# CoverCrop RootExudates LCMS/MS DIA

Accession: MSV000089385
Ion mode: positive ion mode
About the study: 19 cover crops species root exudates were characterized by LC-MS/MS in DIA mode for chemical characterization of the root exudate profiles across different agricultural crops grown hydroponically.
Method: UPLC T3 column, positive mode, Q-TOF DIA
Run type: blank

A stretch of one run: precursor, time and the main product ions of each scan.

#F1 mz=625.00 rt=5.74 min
"Product m/z","height"
"84.960","999"
"201.047","630"
"577.395","564"
"279.094","511"
"97.969","278"
"357.190","272"
"475.252","162"
"578.399","157"
"582.322","141"
"301.075","140"
"349.199","129"
"219.176","119"
"98.962","112"
"280.098","104"

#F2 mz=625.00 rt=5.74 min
"Product m/z","height"
"84.960","999"
"279.095","565"
"201.047","563"
"577.395","455"
"97.970","234"
"357.190","224"
"582.324","202"
"301.078","194"
"475.252","168"
"349.199","132"
"219.175","130"
"98.962","113"
"100.077","113"
"578.397","112"

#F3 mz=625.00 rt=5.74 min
"Product m/z","height"
"84.960","999"
"201.047","611"
"279.094","540"
"577.395","395"
"582.323","308"
"97.969","231"
"357.189","205"
"301.075","194"
"219.175","165"
"582.821","159"
"98.962","130"
"203.144","126"
"315.178","125"
"91.056","117"

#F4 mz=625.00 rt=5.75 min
"Product m/z","height"
"84.960","999"
"279.094","591"
"201.047","574"
"582.324","319"
"577.397","234"
"97.969","215"
"301.075","177"
"582.825","173"
"219.174","158"
"349.198","150"
"475.252","127"
"357.188","119"
"98.963","116"
"229.142","115"

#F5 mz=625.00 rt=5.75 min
"Product m/z","height"
"84.960","999"
"279.095","560"
"201.047","555"
"582.323","315"
"97.969","247"
"582.822","169"
"301.076","167"
"98.962","147"
"577.395","118"
"91.055","115"
"219.174","111"
"100.076","111"
"315.180","110"
"349.198","105"

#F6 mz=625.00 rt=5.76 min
"Product m/z","height"
"84.960","999"
"201.047","592"
"279.094","496"
"97.969","283"
"582.322","245"
"301.076","168"
"582.824","142"
"315.178","141"
"98.962","135"
"349.198","118"
"140.069","116"
"100.076","114"
"91.055","105"
"280.099","98"

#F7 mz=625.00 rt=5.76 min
"Product m/z","height"
"84.960","999"
"279.094","531"
"201.046","503"
"97.969","229"
"301.076","177"
"582.322","161"
"315.178","137"
"349.201","119"
"140.070","117"
"96.961","117"
"98.962","115"
"100.077","109"
"419.253","103"
"91.055","94"

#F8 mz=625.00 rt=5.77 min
"Product m/z","height"
"84.960","999"
"279.094","562"
"201.047","485"
"97.969","223"
"315.178","190"
"301.075","173"
"100.076","117"
"349.198","115"
"98.963","113"
"96.960","93"
"91.056","92"
"280.097","91"
"140.068","87"
"229.140","85"

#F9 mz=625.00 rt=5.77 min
"Product m/z","height"
"84.960","999"
"279.094","604"
"201.046","509"
"97.969","261"
"315.178","231"
"373.220","215"
"301.076","177"
"349.197","143"
"98.962","139"
"91.055","119"
"100.075","116"
"280.097","108"
"140.069","102"
"96.962","100"

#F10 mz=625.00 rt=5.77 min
"Product m/z","height"
"84.960","999"
"279.094","576"
"201.047","558"
"373.221","407"
"97.969","233"
"315.178","196"
"301.075","171"
"519.281","125"
"98.962","114"
"96.960","107"
"280.096","106"
"349.196","106"
"91.054","101"
"100.075","95"

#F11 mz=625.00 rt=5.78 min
"Product m/z","height"
"84.960","999"
"373.220","754"
"279.095","585"
"201.047","577"
"519.279","330"
"97.969","274"
"315.178","258"
"301.075","174"
"349.201","142"
"98.963","128"
"374.226","123"
"140.069","118"
"280.100","111"
"229.143","108"

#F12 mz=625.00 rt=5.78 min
"Product m/z","height"
"373.220","999"
"84.960","875"
"519.278","618"
"201.046","492"
"279.094","424"
"315.180","274"
"97.969","214"
"374.225","167"
"301.075","153"
"520.281","140"
"98.963","129"
"349.197","106"
"100.076","100"
"91.054","99"

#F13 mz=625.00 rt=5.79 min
"Product m/z","height"
"373.220","999"
"519.278","926"
"84.960","717"
"201.047","388"
"279.094","364"
"520.283","222"
"315.178","200"
"97.969","188"
"374.223","144"
"301.076","134"
"100.077","87"
"215.127","86"
"349.199","85"
"98.962","81"

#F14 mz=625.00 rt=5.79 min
"Product m/z","height"
"519.278","999"
"373.220","640"
"84.960","470"
"279.093","302"
"201.047","271"
"520.282","188"
"97.969","120"
"315.179","117"
"374.225","106"
"215.128","104"
"301.077","91"
"98.962","61"
"100.076","55"
"349.197","54"

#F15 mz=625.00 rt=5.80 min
"Product m/z","height"
"519.278","999"
"373.220","426"
"84.960","360"
"279.094","222"
"520.281","220"
"201.047","214"
"97.968","92"
"215.129","84"
"315.178","82"
"374.223","68"
"301.076","65"
"349.199","51"
"100.076","47"
"387.200","45"

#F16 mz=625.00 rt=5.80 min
"Product m/z","height"
"519.278","999"
"84.960","327"
"373.220","264"
"520.282","232"
"279.094","194"
"201.047","159"
"215.129","122"
"97.969","71"
"315.180","69"
"301.076","62"
"349.200","44"
"96.962","40"
"98.962","40"
"387.201","40"

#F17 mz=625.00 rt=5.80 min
"Product m/z","height"
"519.278","999"
"84.960","328"
"520.282","243"
"279.094","172"
"201.047","170"
"373.219","144"
"215.128","91"
"97.969","85"
"297.075","59"
"315.178","56"
"301.076","49"
"100.077","42"
"349.200","42"
"98.963","42"

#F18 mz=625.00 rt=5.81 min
"Product m/z","height"
"519.278","999"
"84.960","370"
"279.094","225"
"520.282","211"
"201.047","204"
"215.128","99"
"297.075","95"
"97.969","94"
"373.221","91"
"301.076","79"
"529.260","64"
"535.311","61"
"315.180","54"
"178.932","54"

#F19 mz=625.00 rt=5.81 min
"Product m/z","height"
"519.278","999"
"84.960","523"
"279.094","328"
"201.047","299"
"520.282","207"
"297.076","195"
"97.969","118"
"529.262","115"
"178.933","98"
"604.334","97"
"301.075","89"
"215.128","80"
"315.179","78"
"535.310","72"

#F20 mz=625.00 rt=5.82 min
"Product m/z","height"
"519.277","999"
"84.960","935"
"279.094","634"
"201.047","564"
"297.076","453"
"529.263","257"
"604.333","248"
"97.969","234"
"178.932","210"
"520.281","185"
"301.077","180"
"291.060","152"
"535.312","138"
"98.963","137"

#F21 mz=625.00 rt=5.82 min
"Product m/z","height"
"84.960","999"
"201.047","662"
"279.094","619"
"519.278","618"
"297.075","498"
"246.243","347"
"529.262","295"
"178.932","292"
"604.333","272"
"97.969","221"
"301.075","199"
"291.059","177"
"98.962","151"
"604.840","146"

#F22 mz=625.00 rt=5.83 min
"Product m/z","height"
"84.960","999"
"246.243","620"
"279.094","525"
"201.047","503"
"297.075","419"
"97.969","245"
"519.278","244"
"604.336","238"
"529.262","228"
"178.933","226"
"301.076","169"
"604.837","169"
"291.059","157"
"98.962","156"

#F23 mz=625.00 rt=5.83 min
"Product m/z","height"
"84.960","999"
"246.243","903"
"279.094","662"
"201.046","598"
"297.075","360"
"97.969","259"
"529.263","235"
"301.077","233"
"368.205","205"
"519.281","169"
"178.933","164"
"604.337","156"
"291.057","144"
"349.199","137"

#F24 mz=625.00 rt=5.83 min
"Product m/z","height"
"246.243","999"
"84.960","893"
"279.094","557"
"201.047","455"
"297.075","254"
"97.970","224"
"301.075","185"
"368.205","184"
"247.246","128"
"529.263","127"
"349.198","125"
"299.111","120"
"228.233","119"
"96.962","107"

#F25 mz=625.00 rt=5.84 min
"Product m/z","height"
"246.244","999"
"84.960","878"
"279.094","528"
"201.047","462"
"368.205","235"
"97.970","193"
"299.111","186"
"301.076","146"
"247.245","144"
"297.075","124"
"228.233","120"
"349.200","112"
"100.076","107"
"98.962","95"

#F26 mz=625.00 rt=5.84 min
"Product m/z","height"
"246.243","999"
"84.960","820"
"279.094","523"
"201.046","414"
"299.111","314"
"368.204","241"
"97.968","186"
"247.247","161"
"301.075","144"
"228.233","131"
"349.199","130"
"98.962","116"
"96.962","95"
"140.070","89"

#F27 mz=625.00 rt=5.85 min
"Product m/z","height"
"246.244","999"
"84.960","833"
"279.094","427"
"299.111","415"
"201.048","392"
"368.205","225"
"97.968","189"
"301.074","144"
"469.325","143"
"247.246","130"
"228.233","116"
"96.962","112"
"349.197","100"
"100.076","97"

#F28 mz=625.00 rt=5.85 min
"Product m/z","height"
"84.960","999"
"246.243","960"
"299.110","658"
"279.094","619"
"201.047","558"
"368.205","239"
"97.969","235"
"301.076","201"
"469.327","186"
"98.963","142"
"349.198","134"
"100.076","109"
"228.234","108"
"247.245","106"

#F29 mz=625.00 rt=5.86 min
"Product m/z","height"
"84.960","999"
"246.244","754"
"299.111","603"
"279.094","545"
"201.047","506"
"97.969","248"
"469.324","207"
"301.077","180"
"98.962","152"
"368.205","146"
"349.199","138"
"96.961","117"
"247.247","110"
"280.096","109"

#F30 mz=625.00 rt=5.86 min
"Product m/z","height"
"84.960","999"
"299.111","770"
"201.047","573"
"279.094","547"
"246.243","511"
"469.326","232"
"97.969","216"
"301.077","207"
"349.201","132"
"98.962","125"
"469.825","120"
"100.076","112"
"91.054","105"
"229.142","95"

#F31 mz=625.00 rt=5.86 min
"Product m/z","height"
"84.960","999"
"299.111","722"
"279.095","529"
"201.046","420"
"246.244","325"
"97.969","210"
"469.324","191"
"301.075","147"
"519.275","121"
"98.962","113"
"96.962","113"
"469.826","110"
"91.054","106"
"100.077","100"

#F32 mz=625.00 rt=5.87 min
"Product m/z","height"
"84.960","999"
"299.111","655"
"279.094","541"
"201.047","494"
"97.969","218"
"301.077","211"
"246.243","190"
"469.325","177"
"349.197","159"
"519.280","154"
"91.055","131"
"98.962","111"
"229.142","100"
"280.097","99"

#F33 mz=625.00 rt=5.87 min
"Product m/z","height"
"84.960","999"
"279.094","551"
"201.047","543"
"299.111","527"
"97.970","261"
"519.278","219"
"301.076","183"
"349.198","145"
"91.054","140"
"96.962","126"
"98.962","110"
"246.242","108"
"469.327","108"
"280.097","105"

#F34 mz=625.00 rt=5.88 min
"Product m/z","height"
"84.960","999"
"279.094","597"
"201.047","561"
"299.111","423"
"401.215","225"
"97.969","222"
"519.279","219"
"301.078","198"
"91.054","182"
"98.962","142"
"100.077","140"
"349.197","135"
"140.069","126"
"280.098","118"

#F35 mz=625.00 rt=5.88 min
"Product m/z","height"
"84.960","999"
"279.094","592"
"201.047","552"
"401.215","310"
"519.279","254"
"97.969","232"
"301.076","214"
"299.111","203"
"349.199","170"
"91.055","158"
"229.143","137"
"98.962","126"
"119.085","103"
"100.077","100"

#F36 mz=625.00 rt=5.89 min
"Product m/z","height"
"84.960","999"
"279.094","659"
"201.047","524"
"401.215","516"
"519.279","265"
"301.076","215"
"97.969","210"
"91.054","198"
"349.198","144"
"119.087","140"
"100.077","135"
"98.962","135"
"229.141","119"
"299.110","117"

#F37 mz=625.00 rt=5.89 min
"Product m/z","height"
"84.960","999"
"401.215","809"
"201.047","566"
"279.093","553"
"519.278","224"
"301.076","208"
"91.055","208"
"97.969","202"
"229.143","160"
"349.200","134"
"98.962","127"
"402.217","116"
"280.098","111"
"100.075","110"

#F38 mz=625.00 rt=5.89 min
"Product m/z","height"
"401.216","999"
"84.960","970"
"279.094","640"
"201.047","575"
"563.304","237"
"97.969","210"
"91.054","181"
"349.198","180"
"402.220","170"
"519.278","169"
"301.074","153"
"229.142","149"
"100.077","141"
"98.962","136"

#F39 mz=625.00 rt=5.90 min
"Product m/z","height"
"84.960","999"
"401.215","819"
"279.094","631"
"201.047","579"
"563.306","433"
"97.969","250"
"301.075","185"
"349.200","176"
"91.055","152"
"229.142","135"
"519.278","128"
"402.217","127"
"100.076","127"
"347.185","115"

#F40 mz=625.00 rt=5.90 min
"Product m/z","height"
"84.960","999"
"401.214","688"
"563.304","629"
"279.094","528"
"201.047","480"
"97.970","274"
"301.074","178"
"564.308","163"
"229.143","155"
"349.198","141"
"100.076","133"
"402.217","126"
"91.055","120"
"98.962","119"

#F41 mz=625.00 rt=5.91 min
"Product m/z","height"
"84.960","999"
"563.304","940"
"279.094","603"
"201.047","596"
"401.215","476"
"97.970","255"
"301.077","201"
"564.307","194"
"349.198","167"
"100.076","127"
"98.961","126"
"229.142","121"
"280.098","116"
"347.183","116"

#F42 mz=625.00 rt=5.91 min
"Product m/z","height"
"563.304","999"
"84.960","968"
"201.047","557"
"279.093","538"
"97.969","262"
"401.216","249"
"564.308","239"
"417.246","208"
"301.077","161"
"349.199","159"
"98.962","134"
"215.128","131"
"91.055","114"
"229.142","105"

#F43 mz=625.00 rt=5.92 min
"Product m/z","height"
"563.304","999"
"84.960","916"
"279.094","543"
"201.047","497"
"417.246","445"
"97.970","271"
"564.309","210"
"301.077","201"
"349.198","165"
"98.963","146"
"401.217","137"
"96.962","131"
"347.184","116"
"215.129","116"

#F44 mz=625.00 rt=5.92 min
"Product m/z","height"
"84.960","999"
"417.247","825"
"563.304","695"
"279.094","528"
"201.047","511"
"97.969","226"
"301.076","162"
"418.251","155"
"347.185","146"
"349.198","144"
"564.305","140"
"371.204","121"
"579.340","111"
"100.077","110"

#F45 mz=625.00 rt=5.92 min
"Product m/z","height"
"417.246","999"
"84.960","832"
"279.095","447"
"563.305","429"
"201.047","416"
"97.969","187"
"418.250","187"
"349.199","134"
"347.184","124"
"431.227","115"
"371.204","110"
"301.075","109"
"98.963","96"
"91.055","90"

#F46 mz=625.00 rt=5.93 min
"Product m/z","height"
"417.246","999"
"84.960","654"
"201.047","377"
"279.094","344"
"563.305","203"
"418.250","159"
"97.969","142"
"431.225","140"
"301.075","118"
"349.200","95"
"98.962","91"
"96.962","80"
"347.184","79"
"100.076","78"

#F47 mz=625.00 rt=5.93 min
"Product m/z","height"
"417.246","999"
"84.960","699"
"201.047","428"
"279.094","375"
"97.969","199"
"418.251","165"
"431.227","159"
"301.076","115"
"349.199","108"
"347.186","93"
"563.305","87"
"229.145","86"
"98.963","82"
"100.076","74"

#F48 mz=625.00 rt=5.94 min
"Product m/z","height"
"417.247","999"
"84.960","790"
"201.047","537"
"279.094","499"
"431.226","187"
"418.250","170"
"97.969","164"
"301.077","147"
"347.185","145"
"349.198","119"
"229.143","99"
"557.164","96"
"98.961","95"
"573.289","93"

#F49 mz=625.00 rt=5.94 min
"Product m/z","height"
"84.960","999"
"417.246","787"
"201.047","613"
"279.095","552"
"97.969","236"
"301.077","186"
"349.199","163"
"431.225","160"
"347.183","158"
"418.251","145"
"557.162","131"
"91.055","120"
"280.098","119"
"100.076","117"

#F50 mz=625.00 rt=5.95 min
"Product m/z","height"
"84.960","999"
"201.047","654"
"279.095","609"
"417.246","455"
"97.969","246"
"301.076","202"
"349.199","191"
"557.165","173"
"347.184","168"
"98.963","140"
"431.225","121"
"100.076","115"
"280.098","111"
"96.962","107"

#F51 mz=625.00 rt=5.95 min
"Product m/z","height"
"84.960","999"
"201.047","614"
"279.093","561"
"557.166","239"
"97.969","230"
"417.246","221"
"349.199","197"
"301.076","190"
"347.185","144"
"100.076","136"
"98.962","132"
"280.099","120"
"229.142","112"
"124.087","100"

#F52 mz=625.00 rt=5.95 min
"Product m/z","height"
"84.960","999"
"201.047","637"
"279.095","623"
"97.969","238"
"301.077","181"
"349.198","178"
"557.162","178"
"98.962","164"
"347.183","123"
"96.963","117"
"91.054","110"
"100.076","108"
"229.142","100"
"417.247","99"

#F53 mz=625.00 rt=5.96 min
"Product m/z","height"
"84.960","999"
"201.047","580"
"279.094","561"
"97.969","206"
"349.199","178"
"557.166","177"
"301.077","157"
"100.077","144"
"347.186","128"
"96.962","113"
"98.962","103"
"91.054","94"
"229.140","92"
"280.099","92"

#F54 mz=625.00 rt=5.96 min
"Product m/z","height"
"84.960","999"
"201.047","593"
"279.094","557"
"97.969","252"
"301.076","172"
"349.198","169"
"557.164","144"
"96.961","119"
"91.054","116"
"100.076","108"
"389.254","102"
"280.098","94"
"347.183","93"
"229.142","92"

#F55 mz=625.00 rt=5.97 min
"Product m/z","height"
"84.960","999"
"279.094","538"
"201.047","512"
"97.969","209"
"301.076","204"
"349.198","183"
"98.963","128"
"100.076","116"
"389.251","101"
"280.099","95"
"229.142","94"
"341.195","93"
"140.069","92"
"91.055","78"

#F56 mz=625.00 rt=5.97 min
"Product m/z","height"
"84.960","999"
"279.094","570"
"201.047","509"
"97.969","223"
"301.076","162"
"100.076","145"
"349.197","144"
"98.962","119"
"347.183","110"
"389.251","109"
"91.055","99"
"96.961","95"
"229.141","94"
"280.097","94"

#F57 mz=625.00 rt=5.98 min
"Product m/z","height"
"84.960","999"
"279.094","624"
"201.047","550"
"97.970","264"
"301.076","194"
"349.199","161"
"100.076","131"
"96.962","121"
"98.962","116"
"280.097","112"
"389.251","100"
"229.142","94"
"347.183","92"
"91.054","89"

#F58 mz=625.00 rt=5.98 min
"Product m/z","height"
"84.960","999"
"279.095","544"
"201.047","530"
"97.969","229"
"349.199","190"
"301.076","154"
"389.253","143"
"100.077","132"
"140.069","125"
"98.962","115"
"229.143","109"
"305.172","107"
"412.233","107"
"91.055","104"

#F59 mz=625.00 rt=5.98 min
"Product m/z","height"
"84.960","999"
"279.094","542"
"201.047","499"
"97.969","215"
"301.075","181"
"389.253","164"
"349.199","135"
"100.076","128"
"412.232","123"
"98.962","111"
"366.227","104"
"280.098","104"
"140.069","98"
"229.140","90"

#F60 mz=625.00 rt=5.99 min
"Product m/z","height"
"84.960","999"
"279.094","600"
"201.047","529"
"301.076","207"
"97.969","203"
"389.252","195"
"349.201","168"
"412.233","166"
"366.227","130"
"100.076","109"
"96.962","101"
"91.055","98"
"140.068","89"
"563.307","87"

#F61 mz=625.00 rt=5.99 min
"Product m/z","height"
"84.960","999"
"279.095","612"
"201.046","549"
"389.252","282"
"97.969","257"
"412.231","237"
"349.200","188"
"301.076","170"
"563.304","160"
"100.077","155"
"98.964","147"
"366.227","131"
"229.143","112"
"91.055","102"

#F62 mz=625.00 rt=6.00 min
"Product m/z","height"
"84.960","999"
"201.047","604"
"279.094","598"
"389.253","361"
"412.231","290"
"97.969","215"
"563.304","176"
"349.201","176"
"301.076","174"
"100.076","112"
"98.962","110"
"280.099","108"
"229.143","95"
"96.962","88"

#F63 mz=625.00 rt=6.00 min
"Product m/z","height"
"84.960","999"
"279.094","587"
"201.047","576"
"389.252","341"
"412.233","340"
"563.305","315"
"97.970","257"
"301.076","170"
"349.200","170"
"607.332","170"
"98.963","148"
"91.055","121"
"140.068","119"
"100.076","111"

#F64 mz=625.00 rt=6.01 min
"Product m/z","height"
"84.960","999"
"279.094","573"
"201.047","491"
"389.251","396"
"412.231","347"
"563.305","342"
"301.077","204"
"607.332","203"
"97.969","202"
"349.201","180"
"280.095","130"
"229.143","113"
"98.963","112"
"96.962","112"

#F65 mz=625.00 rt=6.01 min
"Product m/z","height"
"84.960","999"
"279.095","557"
"201.047","495"
"389.251","452"
"563.306","395"
"607.330","320"
"412.231","283"
"97.969","216"
"301.077","161"
"98.963","159"
"349.199","136"
"100.076","108"
"91.054","102"
"140.070","100"

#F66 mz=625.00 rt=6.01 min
"Product m/z","height"
"84.960","999"
"279.094","590"
"389.252","499"
"201.047","498"
"563.304","359"
"607.329","330"
"97.969","199"
"412.231","187"
"301.077","173"
"445.241","160"
"349.198","147"
"98.962","122"
"96.962","118"
"140.069","117"

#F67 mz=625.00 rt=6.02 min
"Product m/z","height"
"84.960","999"
"279.094","605"
"389.251","603"
"201.047","532"
"445.241","355"
"607.330","319"
"563.306","304"
"97.970","237"
"301.077","182"
"349.198","181"
"98.963","161"
"561.401","156"
"100.076","126"
"280.097","121"

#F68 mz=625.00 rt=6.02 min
"Product m/z","height"
"84.960","999"
"389.252","620"
"201.047","539"
"445.242","529"
"279.094","524"
"607.333","218"
"563.305","207"
"97.969","198"
"349.198","182"
"561.400","178"
"301.077","175"
"229.145","140"
"98.962","117"
"446.245","110"

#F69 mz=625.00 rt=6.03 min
"Product m/z","height"
"84.960","999"
"445.241","755"
"389.251","734"
"279.094","653"
"201.047","500"
"97.969","225"
"349.199","180"
"301.076","177"
"561.398","161"
"98.962","151"
"607.332","150"
"390.255","141"
"446.244","126"
"100.077","124"

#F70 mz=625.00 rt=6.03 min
"Product m/z","height"
"84.960","999"
"445.242","895"
"389.252","837"
"279.094","620"
"201.047","524"
"97.969","273"
"446.245","183"
"301.075","172"
"561.399","167"
"349.198","159"
"229.141","156"
"390.254","145"
"601.188","123"
"91.055","118"

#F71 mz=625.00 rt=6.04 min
"Product m/z","height"
"84.960","999"
"389.252","812"
"445.241","769"
"279.094","625"
"201.048","528"
"266.172","260"
"97.969","229"
"301.076","216"
"601.191","196"
"229.143","172"
"349.198","161"
"446.247","151"
"390.254","136"
"100.076","136"

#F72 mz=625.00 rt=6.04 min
"Product m/z","height"
"84.960","999"
"389.252","797"
"201.047","582"
"445.242","579"
"279.094","528"
"601.191","300"
"461.273","279"
"266.173","271"
"97.970","254"
"282.138","201"
"349.199","161"
"582.411","160"
"301.075","154"
"561.399","146"

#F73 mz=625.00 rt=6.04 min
"Product m/z","height"
"84.960","999"
"389.251","902"
"279.094","679"
"201.047","567"
"461.272","555"
"266.172","399"
"601.191","383"
"445.242","364"
"97.969","262"
"282.139","255"
"475.253","236"
"301.077","235"
"582.410","200"
"180.175","192"

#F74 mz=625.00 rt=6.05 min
"Product m/z","height"
"84.960","999"
"461.272","922"
"389.251","909"
"279.094","639"
"201.047","516"
"601.191","491"
"266.173","413"
"475.253","318"
"282.139","250"
"97.969","211"
"445.241","200"
"301.076","160"
"349.199","159"
"180.175","158"

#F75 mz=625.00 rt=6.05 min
"Product m/z","height"
"461.273","999"
"84.960","838"
"389.252","829"
"601.191","453"
"201.047","441"
"279.094","424"
"475.253","286"
"266.173","274"
"282.139","177"
"97.969","170"
"602.197","154"
"462.275","147"
"349.200","136"
"390.255","132"

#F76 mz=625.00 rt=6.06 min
"Product m/z","height"
"461.272","999"
"389.251","872"
"84.960","838"
"601.190","614"
"279.094","455"
"201.047","451"
"475.251","270"
"97.969","214"
"462.276","204"
"266.172","187"
"602.193","163"
"301.076","159"
"390.254","146"
"282.139","132"

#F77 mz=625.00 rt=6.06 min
"Product m/z","height"
"389.251","999"
"84.960","987"
"461.272","965"
"601.190","902"
"279.094","476"
"201.047","390"
"475.252","303"
"602.194","223"
"97.969","209"
"462.277","163"
"301.076","145"
"390.256","144"
"266.174","138"
"349.200","135"

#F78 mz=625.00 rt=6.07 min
"Product m/z","height"
"84.960","999"
"601.190","973"
"389.251","878"
"461.273","677"
"279.094","582"
"201.047","537"
"602.193","239"
"475.253","212"
"97.969","210"
"301.076","195"
"390.255","158"
"100.077","144"
"96.962","115"
"349.198","115"

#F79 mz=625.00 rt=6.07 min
"Product m/z","height"
"84.960","999"
"601.190","887"
"389.251","861"
"279.094","562"
"201.047","537"
"461.273","459"
"97.969","244"
"602.193","215"
"301.077","183"
"349.198","154"
"475.252","152"
"390.256","142"
"100.076","132"
"98.961","115"

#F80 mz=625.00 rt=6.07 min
"Product m/z","height"
"84.960","999"
"389.251","830"
"601.190","619"
"279.094","615"
"201.047","581"
"97.969","257"
"461.274","242"
"301.076","190"
"602.194","158"
"349.199","157"
"390.256","143"
"100.075","130"
"98.963","122"
"415.230","117"

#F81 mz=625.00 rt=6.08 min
"Product m/z","height"
"84.960","999"
"389.251","679"
"279.094","566"
"201.047","556"
"601.190","329"
"97.969","226"
"301.077","158"
"390.255","125"
"349.199","117"
"98.961","115"
"602.194","97"
"91.055","95"
"140.068","90"
"280.098","90"

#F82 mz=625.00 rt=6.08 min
"Product m/z","height"
"84.960","999"
"389.252","651"
"201.047","525"
"279.095","489"
"97.969","220"
"601.191","176"
"301.077","167"
"349.200","150"
"415.233","125"
"100.076","121"
"98.962","118"
"390.253","113"
"91.055","112"
"96.961","100"

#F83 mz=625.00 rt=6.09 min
"Product m/z","height"
"84.960","999"
"389.252","637"
"201.047","606"
"279.094","591"
"97.969","229"
"301.077","169"
"349.199","147"
"98.962","143"
"601.193","109"
"390.257","105"
"96.962","103"
"100.075","102"
"415.231","98"
"280.096","98"

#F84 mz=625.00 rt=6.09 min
"Product m/z","height"
"84.960","999"
"389.252","604"
"279.094","579"
"201.047","524"
"97.969","237"
"301.078","235"
"349.199","151"
"100.077","135"
"390.258","128"
"91.054","106"
"98.961","105"
"280.097","103"
"415.229","95"
"114.092","93"

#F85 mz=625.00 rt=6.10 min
"Product m/z","height"
"84.960","999"
"279.094","626"
"201.047","581"
"389.252","499"
"97.970","190"
"301.077","179"
"100.077","144"
"98.962","128"
"349.196","117"
"415.232","96"
"91.055","95"
"114.093","92"
"96.961","92"
"229.141","90"

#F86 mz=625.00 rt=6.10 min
"Product m/z","height"
"84.960","999"
"279.094","765"
"201.047","693"
"389.252","380"
"301.076","277"
"97.968","253"
"98.962","160"
"100.076","138"
"280.097","121"
"349.198","118"
"229.142","115"
"91.054","114"
"607.333","111"
"96.962","97"

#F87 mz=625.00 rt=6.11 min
"Product m/z","height"
"84.960","999"
"201.047","600"
"279.094","559"
"389.252","314"
"97.969","215"
"301.075","179"
"98.962","153"
"100.077","148"
"607.333","147"
"96.962","135"
"349.199","130"
"441.208","95"
"387.238","93"
"280.097","89"

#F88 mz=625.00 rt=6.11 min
"Product m/z","height"
"84.960","999"
"279.093","527"
"201.047","526"
"389.251","227"
"97.968","214"
"607.329","208"
"301.077","201"
"100.078","150"
"349.197","146"
"98.962","142"
"280.096","122"
"229.144","89"
"387.237","87"
"96.960","86"

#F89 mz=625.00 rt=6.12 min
"Product m/z","height"
"84.960","999"
"279.095","608"
"201.047","587"
"607.330","283"
"97.969","228"
"301.075","203"
"389.250","193"
"98.962","131"
"100.076","120"
"229.142","118"
"387.236","112"
"280.096","107"
"140.069","103"
"349.198","101"

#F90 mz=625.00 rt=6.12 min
"Product m/z","height"
"84.960","999"
"279.094","670"
"201.047","606"
"607.330","303"
"97.969","236"
"301.076","212"
"389.251","194"
"98.963","167"
"349.200","126"
"385.220","125"
"387.234","122"
"100.075","121"
"280.098","115"
"96.962","113"

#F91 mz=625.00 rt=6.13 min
"Product m/z","height"
"84.960","999"
"279.093","672"
"201.047","645"
"607.333","324"
"97.969","242"
"301.076","204"
"385.220","186"
"389.254","134"
"100.076","126"
"280.098","120"
"456.257","115"
"96.961","114"
"349.197","114"
"333.251","109"
